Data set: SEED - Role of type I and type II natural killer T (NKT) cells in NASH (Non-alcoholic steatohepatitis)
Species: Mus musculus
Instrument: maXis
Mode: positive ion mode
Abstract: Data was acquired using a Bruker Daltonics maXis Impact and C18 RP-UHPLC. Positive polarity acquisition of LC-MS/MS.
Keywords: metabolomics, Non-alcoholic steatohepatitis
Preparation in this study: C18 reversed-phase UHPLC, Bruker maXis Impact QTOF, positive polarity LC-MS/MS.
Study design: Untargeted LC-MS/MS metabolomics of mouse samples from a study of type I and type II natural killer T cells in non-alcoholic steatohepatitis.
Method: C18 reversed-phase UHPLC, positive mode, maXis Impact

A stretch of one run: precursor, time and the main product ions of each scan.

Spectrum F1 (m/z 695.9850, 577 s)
87.0461 = 999
117.0930 = 233
145.0862 = 96
203.1318 = 151
226.9546 = 143
233.1789 = 83
261.1747 = 174
341.1979 = 191
359.2067 = 97
490.8221 = 86
675.4571 = 90
692.4521 = 86

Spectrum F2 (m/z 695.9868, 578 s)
87.0460 = 999
117.0928 = 172
145.0899 = 101
175.1368 = 101
203.1310 = 295
204.1378 = 63
216.9242 = 51
226.9557 = 94
233.1759 = 98
261.1716 = 88
341.2040 = 63
475.2979 = 50
533.3332 = 51
649.4230 = 55
675.4626 = 198
675.9637 = 142
692.4760 = 53
693.4828 = 62

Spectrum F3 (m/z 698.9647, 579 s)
87.0454 = 229
99.0819 = 20
117.0951 = 22
145.0899 = 39
157.1270 = 17
200.1254 = 35
203.1341 = 65
226.9531 = 35
261.1727 = 18
341.1998 = 29
362.8232 = 16
475.2945 = 32
533.3397 = 24
649.4243 = 16
675.4536 = 52
675.9612 = 37
676.9591 = 19
698.9661 = 999

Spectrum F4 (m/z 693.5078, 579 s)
81.0306 = 48
87.0460 = 999
88.0493 = 60
117.0933 = 105
145.0897 = 133
175.1359 = 74
203.1315 = 272
226.9539 = 87
233.1794 = 120
261.1746 = 49
319.2212 = 49
341.2081 = 82
359.2111 = 49
417.2520 = 128
533.3389 = 60
690.4562 = 60
691.4268 = 65
691.4728 = 138

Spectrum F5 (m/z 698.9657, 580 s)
81.0319 = 24
87.0455 = 299
117.0932 = 21
200.1241 = 36
203.1336 = 75
226.9546 = 16
261.1728 = 18
341.2043 = 15
359.2114 = 16
399.2418 = 23
417.2540 = 20
475.2983 = 22
591.3820 = 25
649.4283 = 23
675.4691 = 68
675.9574 = 18
676.4632 = 15
698.9651 = 999

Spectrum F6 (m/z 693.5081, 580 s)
87.0457 = 999
99.0816 = 73
117.0943 = 145
145.0894 = 115
157.1274 = 58
175.1358 = 81
200.1261 = 72
203.1315 = 280
226.9539 = 59
233.1822 = 75
261.1746 = 96
399.2478 = 71
417.2538 = 80
475.2940 = 63
533.3453 = 63
591.3833 = 63
675.4568 = 67
691.4747 = 145

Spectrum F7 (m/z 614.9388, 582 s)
87.0423 = 203
115.0788 = 245
157.1261 = 839
175.1354 = 205
206.1456 = 215
215.1683 = 305
216.9260 = 283
344.8139 = 190
362.8278 = 238
594.4159 = 456
595.4168 = 220
611.4016 = 436
611.9060 = 999
612.3976 = 298
612.9008 = 328
613.4379 = 250

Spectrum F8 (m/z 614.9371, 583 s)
87.0461 = 350
99.0825 = 455
115.0779 = 391
117.0945 = 394
157.1236 = 999
215.1674 = 365
226.9569 = 281
362.8308 = 229
371.2416 = 356
429.2867 = 263
522.7637 = 226
594.4089 = 298
594.9154 = 478
611.3938 = 281
611.8979 = 712
612.4042 = 440
612.9077 = 342

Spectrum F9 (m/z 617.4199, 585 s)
157.1266 = 101
206.1468 = 38
216.9286 = 45
226.9564 = 44
289.9403 = 44
393.9781 = 42
413.9850 = 52
415.9815 = 54
455.9957 = 42
476.0041 = 62
477.9944 = 157
540.0162 = 261
558.0307 = 84
573.3766 = 46
594.4189 = 47
594.9178 = 70
615.5951 = 174
617.4152 = 999

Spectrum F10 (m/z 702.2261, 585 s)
167.0609 = 110
223.0690 = 363
224.0659 = 119
226.9553 = 194
285.0166 = 198
297.0894 = 136
299.0688 = 466
355.0751 = 893
356.0779 = 328
357.0719 = 216
359.0349 = 297
360.0367 = 136
371.1045 = 196
429.0961 = 140
698.4695 = 417
698.9672 = 999
699.4697 = 454
699.9705 = 229

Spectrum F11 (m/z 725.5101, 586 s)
87.0456 = 999
99.0847 = 108
117.0939 = 90
145.0882 = 120
158.9680 = 87
175.1347 = 73
200.1258 = 95
203.1341 = 135
233.1830 = 131
261.1736 = 151
309.2870 = 75
359.2182 = 88
533.3442 = 82
563.3820 = 101
621.4319 = 63
704.4865 = 69
707.4733 = 140
725.5042 = 408

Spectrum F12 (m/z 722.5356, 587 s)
87.0460 = 999
88.0495 = 66
99.0832 = 55
115.0781 = 92
117.0932 = 128
145.0885 = 88
175.1349 = 140
200.1247 = 91
203.1309 = 307
226.9542 = 55
233.1825 = 68
261.1736 = 90
291.2184 = 63
341.2005 = 93
389.2638 = 57
417.2552 = 68
475.2914 = 81
563.3957 = 84
